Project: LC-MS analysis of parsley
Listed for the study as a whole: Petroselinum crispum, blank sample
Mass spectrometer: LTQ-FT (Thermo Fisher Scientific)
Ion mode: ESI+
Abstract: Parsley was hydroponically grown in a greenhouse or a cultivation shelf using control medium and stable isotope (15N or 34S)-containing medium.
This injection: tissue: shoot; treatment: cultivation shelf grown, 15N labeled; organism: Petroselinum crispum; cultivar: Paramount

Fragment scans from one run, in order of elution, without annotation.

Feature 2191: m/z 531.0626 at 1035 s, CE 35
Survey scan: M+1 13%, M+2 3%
397.0361	999
306.9371	172
369.0375	122
277.0608	106
336.8087	79
350.8737	51
248.9016	48

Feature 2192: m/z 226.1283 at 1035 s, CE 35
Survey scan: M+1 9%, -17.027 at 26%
208.8691	999
208.2402	225
162.9376	118

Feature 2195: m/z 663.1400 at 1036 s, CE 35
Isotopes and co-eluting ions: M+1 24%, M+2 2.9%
455.1868	999
527.5865	70
504.8819	58

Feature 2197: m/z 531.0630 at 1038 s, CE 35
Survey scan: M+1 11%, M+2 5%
397.0889	999
306.9813	166
369.1081	127
277.0659	112
248.9495	40

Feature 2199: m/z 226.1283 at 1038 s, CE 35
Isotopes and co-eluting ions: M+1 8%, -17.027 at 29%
208.7625	999
162.8888	92

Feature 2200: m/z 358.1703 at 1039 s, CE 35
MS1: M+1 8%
340.6653	999
258.8482	206
295.3155	151
339.6566	131
115.0289	54

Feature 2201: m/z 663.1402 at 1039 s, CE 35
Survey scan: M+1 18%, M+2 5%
455.0690	999
582.2590	49
437.1021	46
609.5779	46
501.2979	42

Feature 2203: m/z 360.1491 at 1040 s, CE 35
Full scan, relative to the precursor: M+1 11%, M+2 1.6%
324.8763	999
342.8401	841
341.4060	146
306.7998	111
288.9135	83
299.9406	72

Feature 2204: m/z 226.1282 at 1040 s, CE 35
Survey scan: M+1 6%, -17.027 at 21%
208.9585	999
208.2635	221
162.8212	119
190.9596	41

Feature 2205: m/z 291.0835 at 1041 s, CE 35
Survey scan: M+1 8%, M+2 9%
272.9962	999
245.1063	915
230.9119	79
172.9098	76
228.9288	66
209.7911	56
200.9377	43

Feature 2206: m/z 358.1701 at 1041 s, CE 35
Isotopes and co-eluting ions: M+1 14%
295.0332	999
314.0595	188
270.2142	144
276.9846	125
115.0037	97
160.9832	67
257.9481	50
293.1306	50
207.9869	42

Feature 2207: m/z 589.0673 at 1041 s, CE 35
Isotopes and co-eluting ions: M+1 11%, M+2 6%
427.1044	999
409.0869	606
397.1493	342
367.1196	200
306.9945	162
277.0736	120
391.1036	112
337.0384	93
571.0391	84
455.2255	67
484.6868	42

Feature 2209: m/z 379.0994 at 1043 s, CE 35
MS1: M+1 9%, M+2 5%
361.1678	999
333.1715	322
349.0968	140
265.0522	124
343.3382	119
281.0866	114
335.1632	109
289.0794	108
244.2389	78
247.0301	72
356.1428	72
322.0353	60
275.8939	55
317.1021	55

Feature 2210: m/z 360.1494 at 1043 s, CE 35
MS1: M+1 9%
342.7995	999
324.8646	758
289.1393	77
196.0207	62
339.3329	49
188.1474	44

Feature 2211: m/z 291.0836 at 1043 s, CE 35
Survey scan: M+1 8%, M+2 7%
245.0836	999
273.0262	654
231.0648	142
192.9327	106
228.9949	104
254.9717	69
246.9846	62
250.0771	59
145.0599	46

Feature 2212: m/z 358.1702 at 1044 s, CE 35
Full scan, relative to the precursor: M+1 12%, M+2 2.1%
294.9154	999
339.8152	581
310.1746	99
338.3848	99
313.3676	87
258.7185	67
342.3379	58
291.1921	56
341.2135	53
145.0677	52

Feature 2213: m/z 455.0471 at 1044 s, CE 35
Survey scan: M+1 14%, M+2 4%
437.0325	999
349.1552	142
419.1077	123
393.0788	53

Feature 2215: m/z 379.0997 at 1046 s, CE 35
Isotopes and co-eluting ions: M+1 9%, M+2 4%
361.2003	999
181.0391	352
333.1428	296
231.2717	271
236.9711	219
335.0828	193
320.9200	126
313.7042	89
144.9680	89
274.9051	82
317.1622	82
254.8429	75
119.9866	75
319.0938	75

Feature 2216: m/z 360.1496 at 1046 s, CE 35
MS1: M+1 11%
324.8563	999
343.0645	640
299.9879	150
306.9506	145
288.9238	96
302.2719	92
243.9593	70
180.0352	63
340.2629	54
277.0302	50
351.2756	44
313.9330	42

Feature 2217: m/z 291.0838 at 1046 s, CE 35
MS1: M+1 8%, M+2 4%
245.0474	999
273.0444	579
229.0351	137
192.9037	100
272.1122	73
172.9540	71
157.0443	70
254.9393	57
231.0407	55

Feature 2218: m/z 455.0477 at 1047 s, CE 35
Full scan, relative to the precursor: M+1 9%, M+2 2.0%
437.1137	999
349.0821	132
419.1637	115
393.1370	67

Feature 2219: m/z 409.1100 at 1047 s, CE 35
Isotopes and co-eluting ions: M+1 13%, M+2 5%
391.1374	999
363.0944	344
321.1116	256
304.9957	197
274.7486	117
260.9107	110
349.2273	98
217.0576	77
390.1870	72
318.9323	58
247.1241	56
329.0153	54
293.1749	51
285.0525	51

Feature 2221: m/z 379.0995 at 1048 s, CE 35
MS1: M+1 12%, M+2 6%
361.2595	999
180.9383	290
335.2599	257
333.1526	216
275.1316	150
253.2452	147
317.1365	138
289.1616	134
312.9923	116
263.1612	90
299.3403	85
318.9415	71
290.6903	62
130.9371	62

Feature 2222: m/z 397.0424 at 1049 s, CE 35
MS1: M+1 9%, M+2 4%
306.8662	999
379.0108	858
263.0289	622
335.0449	576
351.0204	511
260.9770	503
248.9913	375
280.9445	367
360.9542	103
273.0592	83
289.0504	80
309.1524	68
315.0526	41

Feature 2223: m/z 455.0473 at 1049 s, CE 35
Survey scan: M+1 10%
437.0303	999
349.0693	161
419.1261	99
393.0755	55

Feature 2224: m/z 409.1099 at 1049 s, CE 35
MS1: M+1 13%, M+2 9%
391.0922	999
363.1370	289
321.0158	91
261.0958	83
275.1038	76
305.1903	69
345.1349	63
319.0369	52
131.1057	51

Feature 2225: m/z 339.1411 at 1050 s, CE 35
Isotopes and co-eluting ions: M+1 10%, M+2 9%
130.9505	999
293.0261	594
177.0505	522
321.1469	409
235.0434	162
315.8320	89
279.2062	79
208.8260	64
205.0620	52
144.8274	47

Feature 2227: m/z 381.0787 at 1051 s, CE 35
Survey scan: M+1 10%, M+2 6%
363.0404	999
219.0053	364
200.9022	343
345.0702	212
319.1013	206
291.1894	130
130.9846	125
336.9486	85
335.1680	60
275.0686	56
246.9959	48
248.9357	47

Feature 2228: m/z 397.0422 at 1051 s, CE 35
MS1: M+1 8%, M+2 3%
306.9368	999
378.9758	692
262.9875	592
335.1144	537
248.9978	439
261.0067	414
280.9446	407
351.0860	387
309.0034	98
273.0000	95
361.0119	88
289.1333	51
308.3484	51

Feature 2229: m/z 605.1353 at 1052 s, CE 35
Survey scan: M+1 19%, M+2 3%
397.1477	999
471.2217	48

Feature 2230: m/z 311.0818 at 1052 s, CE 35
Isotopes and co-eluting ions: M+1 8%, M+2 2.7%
180.9955	999
162.8973	261
235.0006	203
293.1695	105
180.1354	77

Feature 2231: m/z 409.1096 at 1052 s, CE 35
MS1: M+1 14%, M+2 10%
391.1826	999
363.0945	506
321.1190	214
246.9659	95
261.0054	92
344.7286	71
275.3051	58
379.1819	55
355.2753	50
349.1551	45
305.0853	43

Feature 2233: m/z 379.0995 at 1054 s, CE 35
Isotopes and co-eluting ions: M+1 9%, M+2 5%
363.1040	999
219.0698	365
201.0099	293
344.9043	195
334.9897	119
372.1898	100
130.9821	98
290.9913	96
337.1104	94
319.1010	86

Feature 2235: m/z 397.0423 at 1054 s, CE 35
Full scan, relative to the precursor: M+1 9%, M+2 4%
306.9356	999
378.9431	841
262.8993	652
335.1184	634
351.1015	500
260.9709	451
249.0026	438
280.9382	393
360.9539	92
309.1947	70
288.9541	69
272.9857	68
332.9990	57
216.9623	44

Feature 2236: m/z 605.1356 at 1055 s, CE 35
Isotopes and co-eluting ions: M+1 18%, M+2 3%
397.1711	999
395.1338	71

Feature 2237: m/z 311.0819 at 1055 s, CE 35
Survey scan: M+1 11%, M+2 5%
180.9613	999
162.8893	264
235.0229	183
293.1890	95
180.0973	51

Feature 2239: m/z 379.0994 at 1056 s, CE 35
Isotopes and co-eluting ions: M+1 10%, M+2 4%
363.0559	999
200.9978	409
218.9801	314
344.9588	207
321.0471	125
319.1300	106
337.0222	97
131.0480	87
335.0419	71
274.9944	52
290.9445	45
264.9099	41

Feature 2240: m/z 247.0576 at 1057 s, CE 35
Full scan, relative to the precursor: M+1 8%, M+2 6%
229.0252	999
201.0199	258
232.1871	122
172.9834	95
168.8089	87
170.9873	79
219.0299	76
211.0117	56
177.0919	48
187.0319	45

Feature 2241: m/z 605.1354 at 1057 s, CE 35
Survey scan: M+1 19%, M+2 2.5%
397.1656	999
470.9930	42

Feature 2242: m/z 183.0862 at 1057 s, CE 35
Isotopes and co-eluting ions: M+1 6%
164.9560	999
146.9310	572
141.9094	310
129.0046	105

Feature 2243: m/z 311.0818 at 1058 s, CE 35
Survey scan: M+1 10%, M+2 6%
180.9300	999
162.9964	237
235.0073	148
293.1613	120

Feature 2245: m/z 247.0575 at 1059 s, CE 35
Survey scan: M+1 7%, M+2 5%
229.0630	999
200.9779	259
232.0279	108
211.1678	93
170.9517	78
187.0102	73
140.9948	44
169.0340	44

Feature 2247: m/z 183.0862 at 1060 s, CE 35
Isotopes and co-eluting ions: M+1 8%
165.0296	999
146.9674	537
141.9112	310
128.9523	100
137.0562	46

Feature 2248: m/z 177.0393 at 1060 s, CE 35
140.8996	999
128.9764	72
158.8477	55
94.9175	48

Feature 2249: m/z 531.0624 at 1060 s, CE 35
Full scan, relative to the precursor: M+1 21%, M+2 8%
397.0774	999
276.9697	220
306.9764	219
368.9761	186
336.8936	55
512.6028	50
361.2319	43

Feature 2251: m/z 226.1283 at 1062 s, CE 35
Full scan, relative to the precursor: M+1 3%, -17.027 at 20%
208.9349	999
208.1298	138
162.8946	102
190.8138	55

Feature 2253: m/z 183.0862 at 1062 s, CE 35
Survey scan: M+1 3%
164.9497	999
146.9319	423
141.8853	313
128.9765	80
137.0097	64

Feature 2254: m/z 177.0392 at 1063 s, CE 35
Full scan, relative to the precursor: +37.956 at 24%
140.8793	999
128.9414	71
158.8509	53

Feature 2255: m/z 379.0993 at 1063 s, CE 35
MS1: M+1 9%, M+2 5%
336.0422	999
334.0926	183
361.4056	160
292.0132	90
333.2389	84
362.2106	77
244.0631	50

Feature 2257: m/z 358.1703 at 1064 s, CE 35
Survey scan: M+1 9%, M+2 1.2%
294.8370	999
258.8979	145
339.7151	95
106.0340	64

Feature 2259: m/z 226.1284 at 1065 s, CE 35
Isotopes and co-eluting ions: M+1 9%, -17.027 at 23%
209.0220	999
162.9050	143
190.8391	63

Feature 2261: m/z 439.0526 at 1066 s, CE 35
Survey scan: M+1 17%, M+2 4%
379.0746	999
359.0643	613
263.0201	316
421.1464	311
290.9852	264
393.1495	253
313.0966	170
323.0611	165
229.0471	155
231.1069	148
303.0904	142
403.1282	128
330.9771	128
241.0585	127

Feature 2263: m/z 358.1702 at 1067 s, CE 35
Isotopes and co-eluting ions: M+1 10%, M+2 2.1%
294.9476	999
258.8814	314
339.4152	185
208.8828	89
296.1888	71
341.2430	66

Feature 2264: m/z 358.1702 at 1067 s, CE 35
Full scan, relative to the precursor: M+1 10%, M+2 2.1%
342.9467	999
324.9052	797
341.6547	355
342.2789	290
324.1536	134
198.0986	120
289.2429	114
336.0616	104
299.8969	102
307.2316	86
297.2414	84
314.2825	51
252.0949	40
259.0535	40

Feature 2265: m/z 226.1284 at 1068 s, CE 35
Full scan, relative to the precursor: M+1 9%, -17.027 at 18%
208.8987	999
208.2312	241
162.9117	96
190.8043	74

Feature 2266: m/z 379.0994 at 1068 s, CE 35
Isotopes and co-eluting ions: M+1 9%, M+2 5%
336.0162	999
334.2648	176
362.3036	127
319.8508	74
273.0592	69
292.2808	66
361.2810	61
140.8774	46
317.9810	43
327.2414	43

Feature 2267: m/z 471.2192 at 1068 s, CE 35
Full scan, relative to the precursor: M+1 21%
425.1906	999
323.0883	207
379.1411	192
453.1140	131
335.2007	58
378.4034	53
330.7871	44
381.0899	41

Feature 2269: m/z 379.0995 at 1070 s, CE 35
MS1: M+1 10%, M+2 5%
361.0850	999
247.1322	366
335.2372	354
273.0605	350
333.3188	339
275.1605	313
300.9707	271
289.0518	251
243.1850	228
323.1541	212
313.1788	201
277.1103	200
182.1132	198
124.0808	193

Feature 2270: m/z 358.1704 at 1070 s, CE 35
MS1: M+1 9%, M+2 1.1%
340.7434	999
295.0530	936
258.9336	305
339.8597	221
296.3602	47

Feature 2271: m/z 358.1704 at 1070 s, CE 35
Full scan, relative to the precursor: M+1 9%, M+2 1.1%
342.8517	999
324.9046	959
294.3683	211
289.1347	162
198.0488	156
299.9359	96
292.1129	93
285.3209	89
251.8076	75
314.3592	61
272.0796	60
296.9856	52
180.0050	47

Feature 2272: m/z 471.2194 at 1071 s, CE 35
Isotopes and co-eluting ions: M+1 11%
425.1776	999
323.0974	154
453.0688	90
276.9966	66
346.8026	59
289.1036	57
424.0116	41

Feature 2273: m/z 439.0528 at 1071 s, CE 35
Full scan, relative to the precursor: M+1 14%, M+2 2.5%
379.1423	999
359.1630	428
393.1269	351
263.0526	277
421.0980	246
391.0674	176
229.0486	127
291.1290	124
323.1683	123
303.0511	122
378.2282	112
313.1711	109
331.0439	99
377.1373	96

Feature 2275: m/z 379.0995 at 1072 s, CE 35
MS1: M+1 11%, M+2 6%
333.1721	999
361.2335	883
180.9889	747
246.8523	428
243.0651	330
357.8705	285
263.0178	255
276.9830	241
313.0769	225
255.0966	197
323.1091	197
181.9774	167
334.3525	156
155.8782	152

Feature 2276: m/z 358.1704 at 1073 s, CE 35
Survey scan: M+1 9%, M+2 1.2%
343.0990	999
324.9699	982
294.2249	369
289.0413	337
341.7763	218
313.8947	207
351.1420	167
306.7550	164
271.9673	97
300.1700	92
247.0881	84
186.2108	84
319.0964	59
278.8547	52

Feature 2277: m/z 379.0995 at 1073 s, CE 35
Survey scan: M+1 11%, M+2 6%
336.0898	999
232.1512	108
361.4052	95
362.1251	87
182.8934	80
251.1659	50

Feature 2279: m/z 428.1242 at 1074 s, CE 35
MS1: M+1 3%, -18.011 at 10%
324.1479	999
340.0127	594
368.0761	313
384.0126	198
409.4475	148
255.2575	105
162.9216	100
381.1637	99
136.1274	85
348.0374	85
213.0635	80
144.9584	72
171.0792	69
315.1412	65

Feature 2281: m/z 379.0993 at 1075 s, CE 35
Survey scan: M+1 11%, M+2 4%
361.1716	999
181.0562	453
333.1644	420
289.1223	169
350.4042	154
231.1659	116
277.0337	111
369.3725	102
234.9668	92
169.1295	87
359.9205	82
249.0262	77
216.0531	75
246.9726	65

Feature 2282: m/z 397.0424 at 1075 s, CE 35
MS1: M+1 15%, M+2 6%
306.9576	999
379.0128	913
335.1037	653
262.9088	641
351.1310	509
261.0372	407
248.9780	394
280.9585	391
360.9287	85
272.9879	76
289.0892	73
309.3488	51
333.1973	45
315.0894	43

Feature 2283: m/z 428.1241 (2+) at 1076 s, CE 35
324.0259	999
340.1633	465
439.1987	280
646.4660	221
136.0593	130
384.0933	79
471.1501	75
269.1510	74
209.0376	68
410.3276	55
236.0764	41

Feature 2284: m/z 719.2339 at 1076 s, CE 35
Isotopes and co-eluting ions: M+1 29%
701.9492	999
584.9451	954
511.2378	748
701.2446	680
378.2866	542

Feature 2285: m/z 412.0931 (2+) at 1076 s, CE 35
324.0753	999
351.9419	460
439.1520	459
308.0372	339
646.6226	300
614.6807	260
393.4779	247
384.2723	163
176.9081	148
162.9872	128
438.5432	126
141.0979	114
185.0805	84
197.2857	83

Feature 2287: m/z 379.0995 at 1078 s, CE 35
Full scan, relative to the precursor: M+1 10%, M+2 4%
363.1312	999
219.0183	353
200.9302	179
319.1398	142
337.0154	126
345.1937	126
130.8363	103
291.0522	94
321.0659	91
335.1622	65
265.0616	45

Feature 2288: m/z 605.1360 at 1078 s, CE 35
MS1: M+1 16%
397.1423	999
586.9464	79
413.3101	52

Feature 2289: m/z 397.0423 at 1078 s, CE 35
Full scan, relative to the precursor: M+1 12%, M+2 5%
379.0123	999
307.0235	997
335.1167	660
263.0013	529
261.0487	523
351.1013	512
249.0129	455
280.9903	418
272.9781	126
309.1583	104
289.0532	84
360.9604	80
235.0140	60

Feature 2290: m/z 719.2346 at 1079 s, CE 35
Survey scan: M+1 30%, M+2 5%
673.5162	999

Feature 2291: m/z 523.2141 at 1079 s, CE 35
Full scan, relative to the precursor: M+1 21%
183.0560	999
164.9837	155
374.9225	96
505.3728	90
415.1377	70
371.2739	62
307.2371	56
315.1387	44
462.7201	41

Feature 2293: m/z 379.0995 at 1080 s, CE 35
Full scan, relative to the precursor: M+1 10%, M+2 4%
363.1362	999
219.0381	351
201.0292	340
319.1349	238
275.1455	130
345.0848	114
334.9854	82
261.0187	66
247.1836	58
130.9496	51
305.1331	51
336.8305	48
321.1635	46

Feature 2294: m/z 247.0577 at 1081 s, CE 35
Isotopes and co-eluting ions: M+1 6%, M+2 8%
229.0395	999
201.0551	393
231.9433	109
170.9594	84
219.2108	70
199.0456	60
188.9923	60
211.0373	55
168.0686	51
115.0784	49

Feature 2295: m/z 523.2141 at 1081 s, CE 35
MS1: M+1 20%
183.0628	999
164.9140	180
504.8218	140
462.8182	54
347.1864	52

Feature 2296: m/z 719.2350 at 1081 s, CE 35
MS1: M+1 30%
585.2242	999
539.5676	924
440.9780	914
377.0698	909
524.9434	638

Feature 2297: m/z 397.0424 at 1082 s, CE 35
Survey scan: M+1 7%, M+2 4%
306.9408	999
378.9541	822
350.9767	662
335.0511	637
263.0022	566
249.0001	469
260.9355	438
280.9510	410
272.9584	124
289.0558	88
332.9859	71
361.0346	64
367.0045	64
216.8739	63

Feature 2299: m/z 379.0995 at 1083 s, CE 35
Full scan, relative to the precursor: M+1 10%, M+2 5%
363.0929	999
219.0302	527
200.9614	469
345.1246	348
321.0818	221
233.0915	205
130.9165	201
291.1027	139
319.1679	126
246.9613	71
334.9895	52
289.7168	48
265.1542	47
372.8250	44

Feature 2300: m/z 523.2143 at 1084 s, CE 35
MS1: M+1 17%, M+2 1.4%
182.9536	999
165.1263	58

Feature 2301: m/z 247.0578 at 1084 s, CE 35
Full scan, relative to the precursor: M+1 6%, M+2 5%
229.0807	999
200.9911	426
171.0555	260
231.9485	239
173.1385	100
186.9688	96
211.0241	81
193.1204	63
109.0756	61
157.0172	53
219.1885	47
184.8859	45
159.0018	42
198.9518	42

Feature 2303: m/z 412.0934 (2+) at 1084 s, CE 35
324.0703	999
352.0487	296
439.2121	193
308.0511	190
646.6440	189
614.8002	170
394.0635	106
281.4001	104
215.1970	100
197.1700	75
163.1198	70
425.1669	63
211.1120	60
647.4387	59

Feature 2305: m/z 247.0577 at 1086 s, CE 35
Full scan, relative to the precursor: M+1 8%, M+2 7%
229.0636	999
200.9573	399
232.1121	239
170.9314	104
211.1431	71
172.9517	63
130.9350	48

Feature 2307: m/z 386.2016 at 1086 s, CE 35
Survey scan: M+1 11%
368.0981	999
324.6938	968
369.1533	452
342.1227	434
345.0590	356
339.3574	236
260.1073	218
340.6770	182
339.9750	164
281.3327	130
258.7628	128

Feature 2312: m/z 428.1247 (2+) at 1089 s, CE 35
324.0226	999
340.1486	580
332.2152	263
409.2908	196
646.6273	168
439.1394	159
384.1785	109
410.1931	108
348.2158	107
357.2923	86
346.5246	80
130.9630	77
645.8564	77
389.6342	72

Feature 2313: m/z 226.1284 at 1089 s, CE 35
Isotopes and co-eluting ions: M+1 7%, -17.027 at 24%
208.9494	999
208.2517	250
162.8751	108
190.8820	65

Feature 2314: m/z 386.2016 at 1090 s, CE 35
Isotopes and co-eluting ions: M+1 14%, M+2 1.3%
340.1462	999
344.7805	993
377.1971	937
340.7778	770
368.4032	500
283.3391	445
366.0863	339

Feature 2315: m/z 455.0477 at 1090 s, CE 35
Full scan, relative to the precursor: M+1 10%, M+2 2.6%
437.0909	999
349.1349	219
419.0195	107
393.1019	57
351.1204	41
